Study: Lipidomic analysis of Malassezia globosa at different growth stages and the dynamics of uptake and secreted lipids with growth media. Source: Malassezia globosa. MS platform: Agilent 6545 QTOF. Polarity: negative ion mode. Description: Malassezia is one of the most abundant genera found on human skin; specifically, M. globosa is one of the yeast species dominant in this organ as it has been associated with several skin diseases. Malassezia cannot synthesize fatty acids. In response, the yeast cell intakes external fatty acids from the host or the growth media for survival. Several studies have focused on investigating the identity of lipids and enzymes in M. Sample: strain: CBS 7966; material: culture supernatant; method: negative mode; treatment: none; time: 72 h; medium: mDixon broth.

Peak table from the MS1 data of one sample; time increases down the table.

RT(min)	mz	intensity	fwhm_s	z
10.23	247.061	9.5e2	4	-
10.24	190.019	1.5e3	4	-
10.25	148.008	1.0e3	2	-
10.25	218.014	1.0e3	4	-
10.26	246.066	1.2e3	3	-
10.27	177.016	1.2e3	10	-
10.28	335.013	9.9e2	5	-
10.30	192.015	1.0e3	4	-
10.31	459.317	1.1e3	2	-
10.32	220.028	1.3e3	5	-
10.33	112.007	1.2e3	5	-
10.34	231.014	1.1e3	5	-
10.35	245.030	9.8e2	7	-
10.38	489.310	1.6e3	2	-
10.40	173.009	9.8e2	2	-
10.41	176.020	1.2e3	3	-
10.42	337.206	9.8e2	6	-
10.42	263.036	9.3e2	4	-
10.44	701.586	9.8e2	11	1
10.46	276.019	9.7e2	7	-
10.46	104.001	9.4e2	7	-
10.46	134.895	1.1e3	3	-
10.48	193.011	1.1e3	3	-
10.49	235.023	1.6e3	3	-
10.51	218.015	9.4e2	5	-
10.51	489.310	1.2e3	3	-
10.53	136.862	1.2e3	3	-
10.54	858.191	1.9e3	8	1
10.54	885.204	9.3e2	7	1
10.54	263.036	9.3e2	2	-
10.55	104.021	1.2e3	7	-
10.55	812.203	1.0e3	6	1
10.56	857.190	2.4e3	8	-
10.56	856.194	1.5e3	7	-
10.56	125.899	1.5e3	3	-
10.57	146.012	1.8e3	6	-
10.57	113.003	1.5e3	4	-
10.57	811.202	1.2e3	11	-
10.58	218.031	2.0e3	3	-
10.59	109.041	1.1e3	4	-
10.60	217.035	1.0e3	1	-
10.60	700.554	1.0e3	5	-
10.61	231.014	1.2e3	4	-
10.61	233.030	1.0e3	3	-
10.61	247.025	1.7e3	25	-
10.65	173.011	1.7e3	2	-
10.65	177.001	1.0e3	5	-
10.67	134.895	1.0e3	9	-
10.69	234.026	1.4e3	5	-
10.69	219.048	1.3e3	3	-
10.70	262.038	1.3e3	3	-
10.73	293.179	1.3e3	3	-
10.75	160.010	1.3e3	5	-
10.77	277.016	9.6e2	3	-
10.79	128.999	1.6e3	2	-
10.79	189.023	9.6e2	6	-
10.81	694.543	1.2e3	5	1
10.83	983.991	1.3e3	2	-
10.83	230.015	1.1e3	6	-
10.84	168.836	1.5e3	5	-
10.84	255.234	1.3e3	6	-
10.86	945.205	9.5e2	6	1
10.87	239.060	1.9e3	4	1
10.87	489.315	1.5e3	22	-
10.88	220.028	1.1e3	20	-
10.91	955.971	1.9e3	18	-
10.91	160.010	1.0e3	8	-
10.92	107.025	1.1e3	8	-
10.93	129.003	1.0e3	7	-
10.96	415.324	9.6e2	3	-
10.96	714.569	1.5e3	3	-
10.97	489.320	1.1e3	2	-
10.97	161.005	1.5e3	9	-
10.97	207.010	1.2e3	6	-
11.00	221.024	1.0e3	5	-
11.01	123.902	2.0e3	4	-
11.01	159.025	1.1e3	3	-
11.02	102.005	1.1e3	2	-
11.03	246.026	1.7e3	13	-
11.06	231.012	1.1e3	9	-
11.07	128.999	1.5e3	8	-
11.08	132.013	1.7e3	9	-
11.08	107.025	1.2e3	1	-
11.09	159.020	9.8e2	6	-
11.11	177.018	1.1e3	3	-
11.12	559.331	1.6e3	1	-
11.12	219.011	9.5e2	3	-
11.13	189.022	1.1e3	12	-
11.14	139.007	1.2e3	3	-
11.14	218.014	1.1e3	4	-
11.14	103.002	1.9e3	6	-
11.14	104.001	1.2e3	5	-
11.15	443.351	1.0e3	10	-
11.16	173.010	1.2e3	6	-
11.16	221.009	9.9e2	8	-
11.18	601.486	1.3e3	4	1
11.19	113.003	1.6e3	5	-
11.19	176.019	1.1e3	7	-
11.19	200.026	9.6e2	10	-
11.20	145.016	1.1e3	3	-
11.22	206.014	1.3e3	4	-
11.24	293.180	1.1e3	2	-
11.25	160.009	1.2e3	10	-
11.26	177.002	1.2e3	4	-
11.26	230.014	9.9e2	2	-
11.26	132.923	1.5e3	2	-
11.26	246.025	1.1e3	3	-
11.28	119.026	9.6e2	7	-
11.29	219.029	1.5e3	5	-
11.29	247.025	1.8e3	15	-
11.31	156.014	1.2e3	4	-
11.33	129.021	2.1e3	3	-
11.34	160.010	9.9e2	2	-
11.34	231.012	1.2e3	9	-
11.35	485.317	1.2e3	14	-
11.35	221.023	1.1e3	2	-
11.36	116.025	9.8e2	3	-
11.37	107.025	1.1e3	6	-
11.37	627.502	1.3e3	5	-
11.37	207.009	1.1e3	3	-
11.39	175.021	2.1e3	6	-
11.39	220.027	1.1e3	8	-
11.40	247.061	1.3e3	2	-
11.40	339.328	1.1e3	2	-
11.42	160.008	1.2e3	5	-
11.42	109.041	1.4e3	2	-
11.42	247.026	1.3e3	4	-
11.43	245.029	9.3e2	5	-
11.44	193.012	1.2e3	5	-
11.45	128.998	1.3e3	7	-
11.45	230.015	1.1e3	4	-
11.45	255.235	1.3e3	1	-
11.48	105.017	1.4e3	9	-
11.49	485.317	1.4e3	6	-
11.50	112.006	9.5e2	11	-
11.51	248.025	2.1e3	9	-
11.51	109.041	9.5e2	6	-
11.55	218.014	1.4e3	3	-
11.57	104.997	1.6e3	9	-
11.60	673.544	1.9e3	4	1
11.60	220.028	1.1e3	8	-
11.61	231.011	1.2e3	9	-
11.61	245.029	1.0e3	4	-
11.62	206.015	1.6e3	4	-
11.62	233.029	1.0e3	16	-
11.64	129.002	9.3e2	4	-
11.65	149.004	1.4e3	4	-
11.66	915.602	1.4e3	5	1
11.66	159.021	1.1e3	3	-
11.67	132.013	1.9e3	5	-
11.67	128.002	9.8e2	6	-
11.68	545.349	2.2e3	5	-
11.68	417.323	1.4e3	20	-
11.68	177.017	1.3e3	2	-
11.68	221.024	1.0e3	15	-
11.70	182.988	1.3e3	5	-
11.70	544.352	1.3e3	5	-
11.70	532.322	1.2e3	6	1
11.70	116.026	9.3e2	2	-
11.70	174.025	1.8e3	2	-
11.70	546.353	9.7e2	6	-
11.71	128.999	1.1e3	4	-
11.71	176.005	1.1e3	5	-
11.71	501.321	9.5e2	8	-
11.71	675.523	9.5e2	3	-
11.72	190.019	1.5e3	6	-
11.72	177.001	1.1e3	4	-
11.72	460.315	9.6e2	17	-
11.72	262.039	9.6e2	6	-
11.72	559.330	1.8e3	9	-
11.72	125.899	1.3e3	3	-
11.73	217.035	1.1e3	7	-
11.73	655.528	1.0e3	8	-
11.75	206.014	1.4e3	2	-
11.75	161.004	1.1e3	12	-
11.77	176.020	1.1e3	12	-
11.77	119.025	9.7e2	9	-
11.80	132.868	2.1e3	10	-
11.82	103.002	2.0e3	4	-
11.82	719.589	9.5e2	8	-
11.83	746.611	1.4e3	12	-
11.83	160.008	1.0e3	9	-
11.84	339.328	1.0e3	14	-
11.85	247.025	1.3e3	9	-
11.86	235.023	1.3e3	3	-
11.86	128.999	1.1e3	12	-
11.86	710.652	1.0e3	8	-
11.88	930.212	1.3e3	7	-
11.88	262.038	1.3e3	3	-
11.88	189.022	1.1e3	5	-
11.90	146.012	1.7e3	4	-
11.90	156.014	1.2e3	4	-
11.91	709.649	1.8e3	8	-
11.91	934.211	1.0e3	6	-
11.91	885.222	2.2e3	6	-
11.91	104.021	1.3e3	4	-
11.91	959.221	1.1e3	5	1
11.93	104.000	9.5e2	3	-
11.93	886.222	1.4e3	7	-
11.95	887.220	1.1e3	5	-
11.96	219.049	9.3e2	9	-
11.97	246.026	1.5e3	20	-
11.97	168.836	1.4e3	5	-
11.97	473.313	1.0e3	3	-
11.98	129.002	1.2e3	12	-
11.98	116.929	1.1e3	2	-
11.99	532.321	1.2e3	9	-
12.00	139.007	1.3e3	4	-
12.00	247.023	1.2e3	7	-
12.01	277.017	1.1e3	2	-
12.02	203.034	9.7e2	4	-
12.04	489.315	1.9e3	57	1
12.05	459.317	1.1e3	2	-
12.08	118.996	1.1e3	4	-
12.09	206.016	1.0e3	3	-
12.10	206.014	1.1e3	15	-
12.10	337.207	9.5e2	4	-
12.11	239.060	1.1e3	6	-
12.12	417.324	1.4e3	16	-
12.12	429.304	9.6e2	5	-
12.13	165.041	1.4e3	1	-
12.13	247.025	1.3e3	8	-
12.13	132.923	1.7e3	2	-
12.13	255.234	1.3e3	5	-
12.13	313.079	1.2e3	3	-
12.13	219.048	1.0e3	3	-
12.14	116.025	1.1e3	4	-
12.15	231.012	1.4e3	2	-
12.16	246.026	1.5e3	5	-
12.17	192.015	9.5e2	5	-
12.18	149.004	1.8e3	1	-
12.18	517.321	1.2e3	10	-
12.19	247.061	1.0e3	17	-
12.20	128.998	1.3e3	9	-
12.22	249.021	2.0e3	17	-
12.23	118.002	9.5e2	2	-
12.23	560.331	9.5e2	19	-
12.25	461.311	1.7e3	24	-
12.25	246.027	1.6e3	4	-
12.25	159.021	9.7e2	6	-
12.27	116.929	9.5e2	10	-
12.30	247.024	1.3e3	4	-
12.30	161.005	1.0e3	8	-
12.30	107.025	9.6e2	15	-
12.31	529.322	9.4e2	13	-
12.32	172.831	1.4e3	3	-
12.32	230.016	1.0e3	4	-
12.33	109.041	1.1e3	3	-
12.34	128.001	1.4e3	5	-
12.34	579.501	1.0e3	4	1
12.35	193.011	1.0e3	12	-
12.37	339.328	1.1e3	7	-
12.38	221.024	9.4e2	8	-
12.39	170.833	1.4e3	22	-
12.42	231.012	1.5e3	9	-
12.44	217.035	1.1e3	8	-
12.44	104.001	1.0e3	5	-
12.44	202.998	1.0e3	2	-
12.46	230.014	1.1e3	6	-
12.49	173.010	1.3e3	3	-
12.52	219.029	1.6e3	9	-
12.52	247.025	1.4e3	13	-
12.52	220.027	1.1e3	3	-
12.54	112.007	1.3e3	5	-
12.54	218.015	9.7e2	7	-
12.55	189.022	1.0e3	12	-
12.55	116.025	1.1e3	6	-
12.57	206.014	1.1e3	6	-
12.57	217.013	1.1e3	3	-
12.58	134.894	1.1e3	5	-
12.59	159.022	1.1e3	13	-
12.59	247.025	1.7e3	5	-
12.59	168.836	1.1e3	5	-
12.60	231.013	1.2e3	13	-
12.60	160.009	1.1e3	13	-
12.61	489.315	2.1e3	5	-
12.62	246.065	9.3e2	3	-
12.64	234.026	1.3e3	8	-
12.65	335.012	1.1e3	2	-
12.65	245.030	9.7e2	3	-
12.66	125.900	1.2e3	2	-
12.66	185.010	1.1e3	2	-
12.71	139.007	1.5e3	3	-
12.71	174.828	1.0e3	5	-
12.74	158.036	9.6e2	27	-
12.75	697.504	1.6e3	5	-
12.76	170.833	1.7e3	5	-
12.76	182.989	1.5e3	4	-
12.76	460.315	1.2e3	5	-
12.78	193.012	9.8e2	8	-
12.79	148.008	1.5e3	7	-
12.80	156.014	1.2e3	10	-
12.80	155.018	9.9e2	4	-
12.83	284.268	1.5e3	8	-
12.85	113.003	1.7e3	6	-
12.85	219.050	1.1e3	5	-
12.86	207.010	1.3e3	5	-
12.86	221.024	1.1e3	11	-
12.86	221.009	9.8e2	4	-
12.87	821.500	1.1e3	3	-
12.87	532.320	9.7e2	17	-
12.89	177.016	1.3e3	8	-
12.91	699.539	1.1e3	5	1
12.92	723.521	1.5e3	4	1
12.92	311.172	1.2e3	3	-
12.93	245.029	1.2e3	15	-
12.95	143.901	2.3e3	2	-
12.97	529.320	9.6e2	2	-
13.01	630.521	1.1e3	2	-
13.03	247.023	1.4e3	6	-
13.03	185.010	9.8e2	4	-
13.05	629.518	2.0e3	4	-
13.05	107.025	9.4e2	6	-
13.06	177.001	1.4e3	13	-
13.06	104.001	1.3e3	5	-
13.06	234.026	9.9e2	6	-
13.06	102.005	1.0e3	1	-
13.06	501.307	9.4e2	5	-
13.07	339.202	2.0e3	3	1
13.07	247.027	1.4e3	3	-
13.08	471.384	9.4e2	3	-
13.09	132.923	2.1e3	1	-
13.12	247.063	1.5e3	4	-
13.13	245.029	1.1e3	8	-
13.14	105.017	1.8e3	2	-
13.15	219.010	9.5e2	3	-
13.16	234.026	1.1e3	4	-
13.17	221.024	9.6e2	4	-
13.17	104.021	9.3e2	7	-
13.17	191.016	1.8e3	7	-
13.18	217.036	1.2e3	3	-
13.18	206.014	1.1e3	13	-
13.20	207.010	1.3e3	6	-
13.22	532.321	1.1e3	8	-
13.23	337.206	9.7e2	8	-
13.24	132.013	2.1e3	5	-
13.24	174.025	1.4e3	6	-
13.24	1008.228	1.3e3	3	1
13.25	293.179	1.5e3	16	-
13.25	160.009	1.2e3	13	-
13.25	1004.230	1.2e3	5	-
13.25	107.025	9.3e2	4	-
13.26	159.021	1.0e3	3	-
13.27	231.015	1.0e3	5	-
13.27	473.402	1.4e3	8	1
13.28	459.315	9.7e2	15	-
13.29	443.351	1.0e3	4	-
13.30	186.956	1.2e3	8	-
13.31	961.240	1.0e3	6	-
13.33	959.240	1.6e3	6	1
13.35	128.999	1.4e3	14	-
13.36	146.013	1.8e3	2	-
13.36	247.025	1.5e3	4	-
13.36	177.017	1.2e3	4	-
13.36	193.011	1.1e3	5	-
13.37	165.041	1.4e3	3	-
13.38	1093.244	1.0e3	5	1
13.39	234.026	1.6e3	7	-
13.39	250.021	9.5e2	8	-
13.43	177.002	1.2e3	5	-
13.43	235.023	1.2e3	3	-
13.44	175.873	9.7e2	11	-
13.44	443.351	9.7e2	15	-
13.46	174.024	1.8e3	4	-
13.47	217.034	1.1e3	2	-
13.47	159.021	1.0e3	2	-
13.47	231.013	1.2e3	16	-
13.48	173.010	1.2e3	8	-
13.48	220.028	1.2e3	11	-
13.51	233.029	9.7e2	4	-
13.52	559.329	1.6e3	4	1
13.54	129.003	9.3e2	6	-
13.56	109.041	1.1e3	2	-
13.56	339.328	9.4e2	7	-
13.58	201.056	9.6e2	8	-
13.59	173.028	1.2e3	1	-
13.59	262.039	9.8e2	10	-
13.62	176.004	9.4e2	4	-
13.64	168.836	1.2e3	2	-
13.65	161.004	1.6e3	6	-
13.66	116.928	1.2e3	6	-
13.67	189.022	1.0e3	2	-
13.67	192.015	9.5e2	5	-
13.68	221.024	9.8e2	10	-
13.70	129.005	1.1e3	3	-
13.71	182.988	1.6e3	4	-
13.71	255.234	1.4e3	5	-
13.71	219.011	9.7e2	3	-
13.72	185.010	1.1e3	10	-
13.73	517.323	1.3e3	3	-
13.74	219.049	1.5e3	3	-
13.74	983.992	9.8e2	15	-
13.75	202.999	1.2e3	1	-
13.75	969.008	1.0e3	4	-
13.76	119.026	9.3e2	2	-
13.79	136.862	9.7e2	5	-
13.79	582.513	1.2e3	5	1
13.81	104.021	1.1e3	2	-
13.82	251.018	9.3e2	2	-
13.84	245.029	1.1e3	4	-
